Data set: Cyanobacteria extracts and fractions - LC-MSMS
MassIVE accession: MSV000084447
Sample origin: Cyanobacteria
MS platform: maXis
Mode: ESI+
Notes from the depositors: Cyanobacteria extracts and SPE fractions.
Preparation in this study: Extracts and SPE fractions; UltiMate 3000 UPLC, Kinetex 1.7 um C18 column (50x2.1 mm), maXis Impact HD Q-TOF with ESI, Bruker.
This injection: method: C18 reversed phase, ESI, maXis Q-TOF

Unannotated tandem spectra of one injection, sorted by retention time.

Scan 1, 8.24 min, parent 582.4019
173.1312 = 1;
582.4016 = 100

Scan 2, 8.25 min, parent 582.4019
173.1312 = 1;
582.4019 = 100

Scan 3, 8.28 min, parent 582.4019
173.1312 = 1;
582.4016 = 100

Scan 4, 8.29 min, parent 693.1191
223.0443 = 1;
262.2376 = 2;
300.0492 = 1;
381.3275 = 1;
420.9867 = 1;
689.5168 = 5;
690.5214 = 4;
691.4772 = 3;
691.5228 = 3;
693.1188 = 100

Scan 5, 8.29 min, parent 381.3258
135.0904 = 5;
174.0972 = 5;
198.1132 = 5;
306.2101 = 10;
379.2875 = 6;
381.3250 = 100

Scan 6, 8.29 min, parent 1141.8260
173.1303 = 1;
174.1342 = 1;
233.1533 = 1;
355.0706 = 1;
1138.7827 = 1;
1139.8125 = 17;
1141.8232 = 100

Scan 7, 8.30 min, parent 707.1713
223.0454 = 3;
299.0496 = 3;
301.0468 = 2;
355.0604 = 5;
356.0610 = 4;
357.0589 = 6;
359.0189 = 2;
361.0168 = 2;
431.0809 = 2;
707.1711 = 100

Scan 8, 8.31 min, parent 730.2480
223.0445 = 38;
299.0499 = 38;
355.0601 = 100;
356.0624 = 42;
357.0587 = 27;
359.0196 = 64;
371.0920 = 37;
429.0821 = 47;
430.0843 = 25;
467.0967 = 31

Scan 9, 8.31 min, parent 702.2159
223.0457 = 40;
284.9963 = 24;
299.0494 = 42;
341.0078 = 17;
355.0605 = 100;
356.0615 = 35;
357.0588 = 18;
359.0194 = 40;
371.0926 = 25;
429.0823 = 24

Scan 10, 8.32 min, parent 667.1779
149.0196 = 20;
225.0251 = 26;
239.0783 = 24;
284.9962 = 19;
341.0078 = 44;
355.0604 = 32;
359.0193 = 100;
360.0201 = 33;
361.0173 = 17;
429.0827 = 28

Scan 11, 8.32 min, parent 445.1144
73.0107 = 20;
147.0400 = 26;
149.0195 = 54;
167.0322 = 49;
225.0252 = 53;
324.9754 = 21;
341.0076 = 44;
342.9899 = 22;
359.0189 = 100;
360.0198 = 33

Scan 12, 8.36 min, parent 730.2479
223.0459 = 30;
225.0252 = 26;
299.0491 = 31;
355.0600 = 100;
356.0613 = 38;
357.0593 = 27;
359.0197 = 69;
360.0203 = 33;
371.0924 = 24;
429.0814 = 40

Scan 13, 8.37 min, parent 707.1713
223.0459 = 4;
284.9965 = 3;
299.0500 = 4;
301.0471 = 3;
355.0605 = 5;
356.0612 = 5;
357.0588 = 7;
359.0208 = 2;
361.0175 = 3;
707.1716 = 100

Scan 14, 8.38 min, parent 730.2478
223.0448 = 44;
299.0490 = 47;
355.0594 = 100;
356.0637 = 47;
359.0191 = 51;
360.0218 = 44;
429.0823 = 46;
467.0965 = 39;
541.1163 = 31;
727.4873 = 32

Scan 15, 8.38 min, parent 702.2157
223.0455 = 42;
284.9959 = 28;
299.0493 = 45;
341.0074 = 15;
355.0603 = 100;
356.0612 = 36;
357.0583 = 20;
359.0195 = 41;
371.0923 = 24;
429.0824 = 22

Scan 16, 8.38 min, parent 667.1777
149.0193 = 21;
167.0320 = 20;
225.0248 = 27;
239.0782 = 26;
284.9962 = 21;
341.0073 = 42;
355.0605 = 33;
359.0188 = 100;
360.0193 = 33;
429.0823 = 29

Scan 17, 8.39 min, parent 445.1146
73.0101 = 32;
147.0397 = 30;
149.0196 = 67;
167.0319 = 46;
225.0246 = 57;
341.0073 = 52;
342.9894 = 31;
359.0185 = 100;
360.0202 = 35;
361.0199 = 21

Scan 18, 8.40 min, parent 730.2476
149.0196 = 44;
223.0445 = 45;
299.0482 = 54;
355.0602 = 100;
356.0599 = 38;
359.0188 = 71;
430.0838 = 30;
534.9633 = 34;
541.1173 = 29;
727.4792 = 34

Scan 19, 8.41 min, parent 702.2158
223.0454 = 38;
225.0255 = 18;
284.9964 = 28;
299.0494 = 43;
355.0604 = 100;
356.0608 = 37;
357.0584 = 19;
359.0197 = 41;
371.0921 = 25;
429.0822 = 24

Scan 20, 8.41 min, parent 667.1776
167.0316 = 21;
225.0249 = 26;
239.0782 = 24;
284.9961 = 22;
341.0078 = 38;
355.0596 = 29;
359.0192 = 100;
360.0196 = 33;
361.0179 = 19;
429.0826 = 24

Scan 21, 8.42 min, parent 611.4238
115.0818 = 1;
173.1309 = 1;
177.0665 = 1;
207.0789 = 2;
223.0452 = 1;
283.1373 = 1;
355.0613 = 2;
356.0587 = 1;
371.0919 = 1;
611.4232 = 100

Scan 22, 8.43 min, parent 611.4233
115.0825 = 1;
173.1306 = 1;
177.0659 = 1;
207.0798 = 1;
223.0447 = 1;
355.0601 = 1;
356.0602 = 1;
608.4205 = 1;
609.4293 = 1;
611.4233 = 100

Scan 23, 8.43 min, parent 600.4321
115.0819 = 52;
117.0618 = 17;
173.1309 = 100;
174.1338 = 11;
231.1772 = 28;
311.2072 = 10;
369.2518 = 14;
371.2328 = 16;
429.2768 = 17;
597.4374 = 12

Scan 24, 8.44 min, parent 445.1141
73.0108 = 21;
147.0395 = 26;
149.0193 = 64;
167.0321 = 39;
201.9419 = 25;
225.0246 = 48;
341.0085 = 46;
342.9870 = 24;
359.0191 = 100;
360.0214 = 27

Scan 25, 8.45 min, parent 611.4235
115.0819 = 1;
173.1319 = 1;
355.0600 = 1;
356.0619 = 1;
371.0921 = 1;
608.4214 = 2;
609.4323 = 1;
611.4231 = 100

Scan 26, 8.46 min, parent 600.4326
115.0821 = 60;
117.0608 = 22;
173.1302 = 100;
231.1775 = 28;
311.2092 = 16;
371.2292 = 18;
429.2737 = 22;
487.3198 = 18;
584.5226 = 17;
597.4380 = 25

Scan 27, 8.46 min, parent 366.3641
102.0597 = 3;
199.9446 = 5;
284.2811 = 100;
285.2845 = 16;
286.2878 = 2;
366.3640 = 27

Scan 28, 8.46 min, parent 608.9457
115.0824 = 12;
173.1308 = 21;
185.1123 = 7;
223.0455 = 7;
284.9943 = 9;
355.0590 = 35;
356.0641 = 10;
371.0921 = 9;
606.5098 = 9;
607.4184 = 100

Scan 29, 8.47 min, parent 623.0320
393.9619 = 16;
413.9680 = 9;
415.9672 = 9;
455.9816 = 16;
475.9889 = 16;
477.9859 = 29;
540.0037 = 82;
541.0063 = 10;
558.0145 = 26;
623.0313 = 100

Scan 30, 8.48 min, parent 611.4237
115.0814 = 1;
173.1300 = 1;
223.0457 = 1;
284.9949 = 1;
355.0602 = 3;
356.0627 = 1;
371.0923 = 1;
608.4208 = 1;
609.4255 = 1;
611.4230 = 100
